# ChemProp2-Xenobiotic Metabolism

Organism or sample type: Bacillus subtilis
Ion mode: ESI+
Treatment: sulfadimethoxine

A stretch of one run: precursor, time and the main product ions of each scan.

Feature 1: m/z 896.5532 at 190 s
strong (>30%): 74.0971 183.1623 185.1593
medium (5-30%): 147.1856 217.9228 217.9494 294.2243 401.2932 403.2906 405.2859

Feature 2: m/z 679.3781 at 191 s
strong (>30%): 74.0970 132.0552
medium (5-30%): 96.0786 134.0523 183.1622 205.1445 241.1200 243.1172 350.1869 352.1821

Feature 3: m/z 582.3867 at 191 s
strong (>30%): 70.0658
medium (5-30%): 74.0972 221.8175 229.1548 281.1507 326.2087
weak (<5%): 68.0234 122.8800 221.8400 486.8408

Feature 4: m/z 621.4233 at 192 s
strong (>30%): 74.0970 183.1623
medium (5-30%): 147.1856 185.1594

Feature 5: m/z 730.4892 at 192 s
strong (>30%): 74.0970 183.1623
medium (5-30%): 147.1855 185.1593
weak (<5%): 292.2283 294.2259 401.2923 403.2912

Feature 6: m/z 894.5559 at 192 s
strong (>30%): 74.0971 183.1625 185.1596
medium (5-30%): 147.1855 292.2281 401.2944 403.2913
weak (<5%): 294.2238 303.3385 405.2881

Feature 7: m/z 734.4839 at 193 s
strong (>30%): 74.0971 183.1623 185.1592
medium (5-30%): 147.1856
weak (<5%): 75.1003 294.2254 403.2890

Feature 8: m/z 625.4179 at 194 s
strong (>30%): 74.0971 185.1591
medium (5-30%): 147.1861 183.1624 222.0195
weak (<5%): 70.0659 75.1001 184.1662

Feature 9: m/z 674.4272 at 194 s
strong (>30%): 74.0971 183.1623
medium (5-30%): 147.1857 185.1599 303.3369
weak (<5%): 80.9481 320.3841 499.5044 578.2625 592.6207

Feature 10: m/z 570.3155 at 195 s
strong (>30%): 74.0971 132.0551
medium (5-30%): 134.0522 183.1624 205.1444 217.9905 241.1206 303.3440
weak (<5%): 96.0788 303.3076

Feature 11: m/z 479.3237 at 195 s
strong (>30%): 74.0971
medium (5-30%): 57.0705 219.2410 219.2684 237.8094 303.3281 310.9796 370.2108 430.2706

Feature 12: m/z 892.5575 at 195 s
strong (>30%): 74.0971 183.1622
medium (5-30%): 147.1854 185.1596 292.2294 401.2930 403.2910
weak (<5%): 303.3332 713.3670 778.8684

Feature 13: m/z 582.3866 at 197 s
strong (>30%): 70.0658
medium (5-30%): 74.0971 229.1550 281.1491 303.3215 326.2074
weak (<5%): 108.9012 156.1023 301.2882 523.7424

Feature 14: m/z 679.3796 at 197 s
strong (>30%): 74.0970 132.0552
medium (5-30%): 96.0788 134.0525 183.1617 205.1439 241.1205 243.1167 350.1852 352.1840

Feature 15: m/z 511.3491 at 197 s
strong (>30%): 70.0658 74.0971 182.1175 210.1123
medium (5-30%): 57.0704 183.1626 229.1540 279.1701 307.1643
weak (<5%): 290.7973

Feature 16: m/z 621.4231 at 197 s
strong (>30%): 74.0971 183.1623
medium (5-30%): 147.1858 185.1593

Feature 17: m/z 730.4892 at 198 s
strong (>30%): 74.0971 183.1623
medium (5-30%): 147.1857 185.1594 292.2281
weak (<5%): 219.9274 294.2243 401.2935 403.2905

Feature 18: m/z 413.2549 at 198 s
strong (>30%): 74.0971 148.0758
medium (5-30%): 57.0705 295.1445
weak (<5%): 70.0656 303.2369 303.3306 314.0870 323.1383

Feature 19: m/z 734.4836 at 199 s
strong (>30%): 74.0971 183.1625 185.1594
medium (5-30%): 147.1857 218.1122
weak (<5%): 184.1651 218.1380 294.2250 303.3246 403.2896

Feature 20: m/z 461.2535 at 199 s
strong (>30%): 74.0971
medium (5-30%): 57.0705 132.0551
weak (<5%): 109.0572 187.0332 238.8405

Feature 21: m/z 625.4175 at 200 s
strong (>30%): 74.0971 185.1594
medium (5-30%): 147.1854 183.1623

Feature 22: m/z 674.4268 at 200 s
strong (>30%): 74.0971 183.1624
medium (5-30%): 147.1857 185.1590 219.7543 219.7797 534.3856
weak (<5%): 494.3287

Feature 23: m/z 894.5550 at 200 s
strong (>30%): 74.0970 183.1624
medium (5-30%): 147.1853 185.1591 292.2284 294.2253 401.2885 403.2919 405.2862
weak (<5%): 303.3403

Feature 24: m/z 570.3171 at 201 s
strong (>30%): 74.0971 132.0551
medium (5-30%): 96.0789 134.0517 183.1624 205.1440 241.1199 477.0254
weak (<5%): 171.0197 197.0983

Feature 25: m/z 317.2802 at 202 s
strong (>30%): 74.0971 186.0552
medium (5-30%): 57.0704 185.0707 189.0538 273.0074 303.3279
weak (<5%): 144.0445 174.0857

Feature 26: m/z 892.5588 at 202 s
strong (>30%): 74.0970 183.1623
medium (5-30%): 147.1863 185.1591 292.2261 401.2930 403.2909
weak (<5%): 294.2276 435.6901

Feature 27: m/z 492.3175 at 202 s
strong (>30%): 74.0971
medium (5-30%): 57.0706 220.1147 220.1395 239.1538 303.3435 431.7922

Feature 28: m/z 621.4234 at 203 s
strong (>30%): 74.0971 183.1624
medium (5-30%): 147.1857 185.1594

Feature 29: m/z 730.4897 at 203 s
strong (>30%): 74.0971 183.1624
medium (5-30%): 147.1857 185.1593 292.2286
weak (<5%): 294.2251 401.2939 403.2941

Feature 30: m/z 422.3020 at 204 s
strong (>30%): 74.0971
medium (5-30%): 57.0705 120.0811 190.1225 219.8885
weak (<5%): 86.0972 96.0091 204.1391 211.1204 264.1486

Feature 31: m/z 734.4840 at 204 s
strong (>30%): 74.0971 183.1624 185.1594
medium (5-30%): 147.1857
weak (<5%): 75.1002 184.1661 294.2244

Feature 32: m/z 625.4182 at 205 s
strong (>30%): 74.0970 185.1594
medium (5-30%): 147.1858 183.1625
weak (<5%): 57.0709 70.0656 75.1004 457.9863

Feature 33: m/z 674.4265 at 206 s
strong (>30%): 74.0971 183.1622
medium (5-30%): 147.1853 185.1588 219.9690 292.2274
weak (<5%): 86.9763 303.3228 340.1106 552.2816

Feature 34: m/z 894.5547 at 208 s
strong (>30%): 74.0971 183.1624 185.1593
medium (5-30%): 147.1856 218.8280 292.2293 294.2253 401.2935 403.2901
weak (<5%): 303.3320

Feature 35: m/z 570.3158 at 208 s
strong (>30%): 74.0971 132.0553
medium (5-30%): 96.0786 134.0521 183.1618 205.1440 241.1205
weak (<5%): 237.8295 252.9741 550.9412

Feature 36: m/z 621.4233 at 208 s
strong (>30%): 74.0971 183.1625
medium (5-30%): 147.1856 185.1594

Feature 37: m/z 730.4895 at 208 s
strong (>30%): 74.0971 183.1623
medium (5-30%): 147.1857 185.1594
weak (<5%): 292.2283 294.2251 401.2931 403.2900

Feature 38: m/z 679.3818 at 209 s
strong (>30%): 74.0972 132.0552 183.1625
medium (5-30%): 96.0789 134.0526 205.1440 219.0759 241.1205 350.1860 352.1845

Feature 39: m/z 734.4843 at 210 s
strong (>30%): 74.0971 183.1624 185.1592
medium (5-30%): 147.1857
weak (<5%): 57.0707 184.1659 222.2309 294.2249

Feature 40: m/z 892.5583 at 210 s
strong (>30%): 74.0970 183.1624
medium (5-30%): 147.1860 185.1587 292.2273 401.2933 403.2915
weak (<5%): 244.9708 294.2255 784.4310

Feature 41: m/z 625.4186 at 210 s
strong (>30%): 74.0971 185.1591
medium (5-30%): 147.1856 183.1626
weak (<5%): 75.1006 90.9998 158.8189 303.3377

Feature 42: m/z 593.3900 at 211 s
strong (>30%): 74.0971 593.3879
medium (5-30%): 183.1628 221.8360
weak (<5%): 65.9305 84.9233 185.1593 221.8147 249.2631 345.8834

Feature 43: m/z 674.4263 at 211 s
strong (>30%): 74.0971 183.1623
medium (5-30%): 147.1851 185.1602 292.2272
weak (<5%): 90.9730 95.0239 379.8814

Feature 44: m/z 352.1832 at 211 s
strong (>30%): 74.0971 132.0550 194.0716 307.1553
medium (5-30%): 96.0785 134.0522 212.0821 222.1037 240.0754 329.0803

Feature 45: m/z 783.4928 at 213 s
strong (>30%): 74.0970 183.1627
medium (5-30%): 147.1854 175.0664 185.1595 292.2259 303.3323 401.2916 403.2877 521.6617

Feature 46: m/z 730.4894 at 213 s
strong (>30%): 74.0971 183.1623
medium (5-30%): 147.1856 185.1593
weak (<5%): 217.2502 292.2277 401.2940 403.2889

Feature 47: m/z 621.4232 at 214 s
strong (>30%): 74.0971 183.1624
medium (5-30%): 147.1856 185.1594

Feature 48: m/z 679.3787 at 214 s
strong (>30%): 74.0971 132.0552 217.2210
medium (5-30%): 96.0789 134.0524 183.1620 185.1591 205.1451 241.1209 352.1840

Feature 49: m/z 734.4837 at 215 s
strong (>30%): 74.0971 183.1625 185.1594
medium (5-30%): 147.1858
weak (<5%): 75.1003 184.1647 222.2350 294.2250 405.2905

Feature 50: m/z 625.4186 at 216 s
strong (>30%): 74.0971 185.1594
medium (5-30%): 147.1859 183.1627
weak (<5%): 70.0661 75.9532 200.0713 303.3238 318.9214 539.5644

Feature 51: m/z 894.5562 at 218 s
strong (>30%): 74.0971 183.1624
medium (5-30%): 147.1854 185.1597 292.2274 303.3150 401.2954 403.2899
weak (<5%): 294.2241 405.2878

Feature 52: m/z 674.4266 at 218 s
strong (>30%): 74.0970 183.1626
medium (5-30%): 54.0586 67.9931 86.9567 147.1859 185.1592 245.9813 314.2771 399.3275

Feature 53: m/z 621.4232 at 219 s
strong (>30%): 74.0971 183.1624
medium (5-30%): 147.1859 185.1595

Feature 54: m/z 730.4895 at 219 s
strong (>30%): 74.0971 183.1624
medium (5-30%): 147.1857 185.1594
weak (<5%): 292.2276 294.2252 401.2942 403.2897

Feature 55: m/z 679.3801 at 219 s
strong (>30%): 74.0971 132.0553
medium (5-30%): 96.0786 134.0524 147.1860 183.1622 205.1436 241.1198 243.1171 350.1841

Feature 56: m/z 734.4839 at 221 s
strong (>30%): 74.0971 183.1624 185.1594
medium (5-30%): 147.1856
weak (<5%): 184.1657 222.2130 294.2237 405.2884

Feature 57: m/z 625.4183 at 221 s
strong (>30%): 74.0971 185.1591
medium (5-30%): 147.1863 183.1625
weak (<5%): 75.1004 260.7273 284.2802

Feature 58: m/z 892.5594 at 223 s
strong (>30%): 74.0971 183.1624
medium (5-30%): 147.1859 185.1588 219.8346 292.2285 401.2935 403.2922
weak (<5%): 303.3359 778.9528

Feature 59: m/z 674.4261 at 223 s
strong (>30%): 74.0971 183.1624
medium (5-30%): 147.1854 185.1591
weak (<5%): 85.9093 107.8817 114.8472 396.1420 538.3519 625.3279

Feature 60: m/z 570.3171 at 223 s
strong (>30%): 74.0971 132.0552
medium (5-30%): 96.0783 134.0520 183.1627 205.1438 207.1395 218.8443 241.1205 303.3409

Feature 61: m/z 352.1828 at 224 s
strong (>30%): 74.0971 240.0769 307.1559
medium (5-30%): 132.0552 134.0521 167.0605 193.0974 196.0866 207.1128 212.0817

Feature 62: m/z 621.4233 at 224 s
strong (>30%): 74.0971 183.1623
medium (5-30%): 147.1857 185.1593

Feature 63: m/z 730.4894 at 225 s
strong (>30%): 74.0971 183.1624
medium (5-30%): 147.1857 185.1594
weak (<5%): 292.2284

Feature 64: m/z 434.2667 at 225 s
strong (>30%): 74.0971
medium (5-30%): 57.0708 70.0658 116.0710 144.0446 145.9711 223.7486 246.0892 342.3343

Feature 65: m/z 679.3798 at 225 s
strong (>30%): 74.0971 132.0552
medium (5-30%): 134.0524 183.1624 185.1595 205.1447 241.1208 303.3430 350.1870 352.1844

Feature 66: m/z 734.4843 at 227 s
strong (>30%): 74.0971 183.1624 185.1593
medium (5-30%): 101.0599 147.1856
weak (<5%): 184.1658 294.2250 403.2927 405.2888

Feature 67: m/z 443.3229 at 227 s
strong (>30%): 74.0971
medium (5-30%): 57.0705 70.0659 86.0971 160.0342 211.1444 220.0311 232.1127 256.1112 385.1681

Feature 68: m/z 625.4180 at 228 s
strong (>30%): 74.0971
medium (5-30%): 147.1861 183.1623 185.1594 303.3201
weak (<5%): 75.1003 141.9156 303.3589 308.8175 463.1004

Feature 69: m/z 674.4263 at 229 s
strong (>30%): 74.0970 183.1622
medium (5-30%): 70.0656 147.1850 185.1584 303.3335
weak (<5%): 81.9867 170.9606 440.9784 451.2876

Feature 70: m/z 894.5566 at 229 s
strong (>30%): 74.0971 183.1625 185.1590
medium (5-30%): 147.1853 224.8182 401.2926 403.2903
weak (<5%): 243.8592 402.3042 405.2889

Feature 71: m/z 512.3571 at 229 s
strong (>30%): 74.0971
medium (5-30%): 147.1851 183.1627 185.1597
weak (<5%): 55.9218 62.8971 207.8329 208.1382 303.3500 444.4403

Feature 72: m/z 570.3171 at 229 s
strong (>30%): 74.0970 132.0551
medium (5-30%): 96.0784 134.0521 183.1618 191.1901 205.1439 468.8285
weak (<5%): 65.0440 450.8011

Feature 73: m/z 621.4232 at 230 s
strong (>30%): 74.0971 183.1624
medium (5-30%): 147.1854 185.1593

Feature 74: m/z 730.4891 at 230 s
strong (>30%): 74.0971 183.1623
medium (5-30%): 147.1855 185.1592
weak (<5%): 219.1804 292.2292 401.2946 403.2893

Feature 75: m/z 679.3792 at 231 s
strong (>30%): 74.0971 132.0552
medium (5-30%): 134.0522 183.1614 185.1597 205.1438 219.0053 241.1212 243.1190 350.1859

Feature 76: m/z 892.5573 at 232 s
strong (>30%): 74.0971 183.1625
medium (5-30%): 147.1857 185.1601 219.2696 292.2290 401.2924 403.2902
weak (<5%): 274.2456 391.6858

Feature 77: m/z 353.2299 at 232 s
strong (>30%): 353.2297
medium (5-30%): 74.0970 236.0815 335.2188
weak (<5%): 105.0340 105.0696 196.0876 349.0755

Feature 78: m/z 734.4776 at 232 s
strong (>30%): 59.0499 74.0971 183.1624 185.1594
medium (5-30%): 117.0911 147.1856 218.2394
weak (<5%): 57.0343 184.1657 294.2235

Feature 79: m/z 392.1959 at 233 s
strong (>30%): 186.0552
medium (5-30%): 74.0971 120.0811 218.9559 305.1261
weak (<5%): 86.0969 182.8145 279.1318 303.3330 386.7741

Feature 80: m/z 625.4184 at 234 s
strong (>30%): 74.0971 185.1595
medium (5-30%): 147.1852 183.1623
weak (<5%): 75.1001 572.6959

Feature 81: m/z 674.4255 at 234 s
strong (>30%): 74.0971 183.1624
medium (5-30%): 147.1855 185.1592 303.3394 321.1716 355.3654 417.0180
weak (<5%): 129.0847 333.4074

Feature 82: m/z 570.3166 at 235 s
strong (>30%): 74.0970 132.0552
medium (5-30%): 96.0788 134.0521 183.1635 205.1440 218.8191 218.8447 241.1219 303.3420

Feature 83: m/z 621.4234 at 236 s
strong (>30%): 74.0971 183.1624
medium (5-30%): 147.1858 185.1595

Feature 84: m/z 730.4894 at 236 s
strong (>30%): 74.0970 183.1623
medium (5-30%): 147.1856 185.1593 292.2279
weak (<5%): 294.2259 401.2942 403.2890

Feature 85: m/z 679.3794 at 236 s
strong (>30%): 74.0971 132.0552
medium (5-30%): 96.0791 134.0520 183.1625 185.1591 205.1441 241.1206 350.1860 352.1832

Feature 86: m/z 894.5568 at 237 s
strong (>30%): 74.0971 183.1623
medium (5-30%): 147.1861 185.1589 225.1539 292.2279 401.2939 403.2916
weak (<5%): 294.2247 543.2568

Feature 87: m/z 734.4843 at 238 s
strong (>30%): 74.0971 183.1625 185.1593
medium (5-30%): 147.1857
weak (<5%): 75.1003 184.1657 288.2010 294.2246 303.3176

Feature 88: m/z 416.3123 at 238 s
strong (>30%): 74.0971
medium (5-30%): 57.0706 283.1230
weak (<5%): 72.0813 86.0965 114.1499 118.0861 150.0239 269.1081 303.3324

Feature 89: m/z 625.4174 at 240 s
strong (>30%): 74.0971 183.1624 185.1596
medium (5-30%): 70.0656 147.1855 229.1553
weak (<5%): 75.1004 85.0480 303.3125 303.3460

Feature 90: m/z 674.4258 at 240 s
strong (>30%): 74.0971 183.1625
medium (5-30%): 121.0975 147.1860 168.0229 185.1591 224.9526 368.6815 582.0598

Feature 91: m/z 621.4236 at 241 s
strong (>30%): 74.0970 183.1624
medium (5-30%): 147.1857 185.1592

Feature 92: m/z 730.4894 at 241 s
strong (>30%): 74.0971 183.1624
medium (5-30%): 147.1856 185.1593
weak (<5%): 292.2284 294.2244 401.2942 403.2906

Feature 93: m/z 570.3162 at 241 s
strong (>30%): 74.0971 132.0553
medium (5-30%): 96.0788 134.0524 183.1619 198.1882 205.1446 241.1210 303.3233 536.7754

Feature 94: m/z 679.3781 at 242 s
strong (>30%): 74.0970 132.0553
medium (5-30%): 96.0786 134.0517 183.1624 205.1440 221.8941 241.1203 243.1185 352.1826

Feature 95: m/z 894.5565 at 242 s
strong (>30%): 74.0971 183.1626 185.1594
medium (5-30%): 147.1856 221.8371 292.2298 294.2267 401.2913 403.2934
weak (<5%): 405.2860

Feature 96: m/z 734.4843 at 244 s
strong (>30%): 74.0971 183.1625 185.1593
medium (5-30%): 147.1859
weak (<5%): 70.0656 75.1004 184.1656 294.2246 405.2883

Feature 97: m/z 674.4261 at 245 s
strong (>30%): 74.0971 183.1625
medium (5-30%): 147.1855 185.1596 219.8085 219.8297 588.1032
weak (<5%): 59.9549 214.7546 313.9147

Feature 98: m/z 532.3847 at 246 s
strong (>30%): 74.0971
medium (5-30%): 57.0706 217.2647 303.3156
weak (<5%): 87.0455 171.0277 427.9722

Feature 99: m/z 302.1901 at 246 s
strong (>30%): 232.1123 302.1903
medium (5-30%): 170.0601 171.0636
weak (<5%): 54.9797 74.0605 157.0757 185.0712 191.9591 299.1136

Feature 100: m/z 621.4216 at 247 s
strong (>30%): 74.0971 183.1624 621.4183
medium (5-30%): 147.1857 185.1593
weak (<5%): 69.0446
